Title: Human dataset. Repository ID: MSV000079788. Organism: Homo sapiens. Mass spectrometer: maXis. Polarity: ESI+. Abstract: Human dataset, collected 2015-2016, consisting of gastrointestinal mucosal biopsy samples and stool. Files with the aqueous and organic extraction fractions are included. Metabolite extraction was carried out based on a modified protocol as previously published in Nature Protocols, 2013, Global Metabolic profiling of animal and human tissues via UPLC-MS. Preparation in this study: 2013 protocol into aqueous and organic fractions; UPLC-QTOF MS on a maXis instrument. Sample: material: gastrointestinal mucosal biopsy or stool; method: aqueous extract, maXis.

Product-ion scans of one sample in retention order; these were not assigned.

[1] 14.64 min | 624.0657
[622.0596:100]
[540.0314:19]
[456.0092:7]
[478.0159:7]
[558.0470:6]
[393.9897:5]
[415.9954:3]
[476.0145:3]
[413.9976:3]
[351.9751:3]
[624.0718:3]
[125.9964:3]
[541.0303:3]
[479.0166:2]

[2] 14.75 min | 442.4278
[442.4272:100]
[275.1454:11]
[326.9061:11]
[185.1476:10]
[187.0376:10]
[295.1378:10]
[165.9469:10]
[314.0885:10]
[401.2160:10]
[439.4413:9]
[429.4150:9]
[218.0930:9]
[148.0050:9]
[243.1234:9]
[427.4031:9]
[231.0643:8]
[411.0304:8]
[190.9014:8]
[394.2745:8]
[399.2714:8]
[140.1509:8]
[172.9982:8]
[310.1657:8]
[377.2030:7]
[289.1310:7]
[355.2821:7]
[267.1264:7]
[331.0704:7]

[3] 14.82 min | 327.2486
[327.2476:100]
[325.2379:15]
[323.8262:13]
[283.1560:11]
[312.2172:11]
[97.1050:11]
[158.9717:11]
[80.0352:11]
[135.9825:10]
[143.1056:10]
[240.0862:10]
[261.9536:10]
[215.1586:10]
[235.9248:10]
[258.1422:10]
[100.9683:10]
[254.1433:10]
[261.0560:10]
[223.1329:9]
[233.0847:9]
[65.0637:9]
[139.0588:9]
[311.2158:9]
[235.9034:9]
[199.0447:9]
[213.1108:9]
[222.1156:9]
[261.9150:9]

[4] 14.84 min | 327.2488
[327.2490:100]
[220.8781:16]
[215.9047:15]
[91.0289:14]
[243.8947:14]
[239.1726:12]
[126.0676:11]
[325.2355:11]
[310.3168:11]
[207.9312:11]
[190.8797:10]
[241.1194:10]
[241.1750:10]
[251.9175:9]
[284.3166:9]
[83.9372:8]
[149.1076:8]
[148.0294:8]
[159.9815:8]
[217.8988:8]
[79.0513:8]
[191.0418:8]
[255.2317:8]
[163.1220:8]
[230.8899:8]
[236.0808:8]
[263.9119:8]
[299.3708:8]

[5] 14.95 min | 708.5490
[551.3607:100]
[607.4265:97]
[495.2929:61]
[552.3594:55]
[663.4938:45]
[664.4976:27]
[608.4263:26]
[496.2987:16]
[553.3643:15]
[439.2294:15]
[497.3027:11]
[665.4924:9]
[586.4569:7]
[607.6183:6]
[447.3811:6]
[440.2296:6]
[412.8818:6]
[549.9108:6]
[167.9501:6]
[553.4873:6]
[663.5747:6]
[552.4255:6]
[117.0609:5]
[606.4380:5]
[706.5078:5]
[205.1140:5]
[383.1597:5]
[135.1253:5]

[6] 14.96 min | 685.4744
[685.4727:100]
[190.9204:19]
[603.3043:11]
[683.4620:10]
[439.2367:10]
[497.2872:9]
[657.1619:8]
[521.2308:8]
[683.3969:8]
[339.0091:8]
[350.2527:7]
[357.2064:7]
[381.2011:7]
[436.2838:6]
[519.2851:6]
[614.0295:6]
[447.2676:6]
[539.8836:6]
[669.3458:6]
[353.0073:6]
[371.2116:6]
[395.2654:5]
[666.5049:5]
[609.4186:5]
[347.2162:5]
[379.9331:5]

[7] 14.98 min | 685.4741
[685.4777:100]
[365.2703:12]
[425.2457:12]
[415.1122:11]
[241.1476:10]
[170.0103:10]
[133.0886:9]
[497.1077:9]
[382.9980:9]
[683.4672:9]
[579.2419:9]
[373.2651:8]
[473.1689:8]
[195.0773:8]
[549.3075:8]
[175.0021:7]
[252.8939:7]
[681.4682:7]
[177.0883:7]
[311.1759:7]
[251.9243:7]
[604.8068:7]
[324.9263:7]
[471.1647:7]
[646.0424:7]
[443.2597:6]
[500.2060:6]
[520.2942:6]

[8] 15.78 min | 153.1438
[153.1431:100]
[123.1041:11]
[99.0906:11]
[112.1031:11]
[96.0726:9]
[111.0902:9]
[122.0938:9]
[126.1189:9]
[133.0821:8]
[96.0872:8]
[124.1052:7]
[137.1137:7]
[151.1245:7]

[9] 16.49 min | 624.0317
[622.0291:100]
[540.0051:17]
[477.9900:7]
[558.0145:7]
[475.9927:5]
[624.0343:3]
[393.9713:3]
[413.9761:3]
[455.9872:3]
[331.9543:2]

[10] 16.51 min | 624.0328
[622.0290:100]
[540.0056:16]
[477.9901:6]
[558.0150:4]
[455.9878:4]
[393.9713:4]
[475.9931:3]
[624.0347:3]
[415.9695:2]
[331.9551:2]

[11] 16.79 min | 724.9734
[701.9592:100]
[703.9573:44]
[683.9510:36]
[681.9512:22]
[711.9589:21]
[713.9488:19]
[685.9479:14]
[582.0157:12]
[702.9720:10]
[125.0666:9]
[587.0248:9]
[641.9482:9]
[581.9213:9]
[668.8031:9]
[354.8267:8]
[602.0626:8]
[664.8200:8]
[260.1428:8]
[516.6183:8]
[570.3989:8]
[696.8922:8]
[173.1344:8]
[638.6620:8]
[529.2455:8]
[560.9890:8]
[614.2747:8]
[388.7176:8]
[552.7166:8]

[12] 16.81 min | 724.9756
[701.9644:100]
[703.9603:63]
[702.9592:43]
[711.9576:42]
[683.9538:40]
[637.9327:21]
[602.0220:21]
[681.9465:20]
[582.0087:19]
[619.9307:18]
[506.7490:16]
[663.9442:16]
[704.9662:15]
[102.0719:14]
[602.1811:13]
[583.8649:12]
[624.5845:12]
[685.9432:12]
[238.0527:12]
[701.4965:11]
[286.8970:11]
[499.7481:11]
[573.9459:11]
[561.0027:11]
[165.0958:11]
[188.0746:11]
[473.1870:11]
[579.9235:11]

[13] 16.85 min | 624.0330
[622.0290:100]
[540.0057:14]
[477.9896:7]
[558.0148:5]
[475.9937:4]
[393.9714:4]
[455.9855:3]
[624.0333:3]
[413.9758:2]
[541.0095:2]
[415.9714:2]

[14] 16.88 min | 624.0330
[622.0289:100]
[540.0052:14]
[477.9897:6]
[558.0150:5]
[393.9689:4]
[475.9930:4]
[455.9875:3]
[624.0317:3]
[413.9763:3]
[331.9526:3]
[415.9709:2]

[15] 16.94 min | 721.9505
[701.9600:100]
[582.0035:22]
[681.9494:20]
[521.6548:18]
[561.0053:16]
[541.2067:15]
[177.9831:14]
[602.0353:14]
[336.8229:12]
[635.6569:12]
[614.7285:12]
[617.9440:12]
[575.7191:12]
[711.9621:12]
[532.1445:11]
[152.0565:11]
[473.9861:11]
[702.0656:11]
[446.7419:11]
[497.7774:11]
[632.0487:11]
[138.0632:10]
[218.8882:10]
[557.9210:10]
[457.9564:10]
[295.1854:10]
[640.6834:10]
[655.6372:10]

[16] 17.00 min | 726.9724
[701.9578:100]
[703.9515:82]
[702.9619:38]
[711.9562:32]
[637.9515:28]
[704.9691:27]
[681.9548:27]
[712.9506:25]
[602.0317:25]
[663.9396:17]
[683.9564:17]
[282.8784:17]
[685.9365:17]
[724.9790:16]
[217.8783:16]
[292.9356:16]
[548.0349:15]
[246.8643:14]
[622.0291:14]
[444.3083:14]
[705.9565:14]
[128.9645:14]
[701.4914:13]
[562.0003:12]
[628.6001:12]
[451.7215:12]
[569.0563:12]
[570.1285:12]
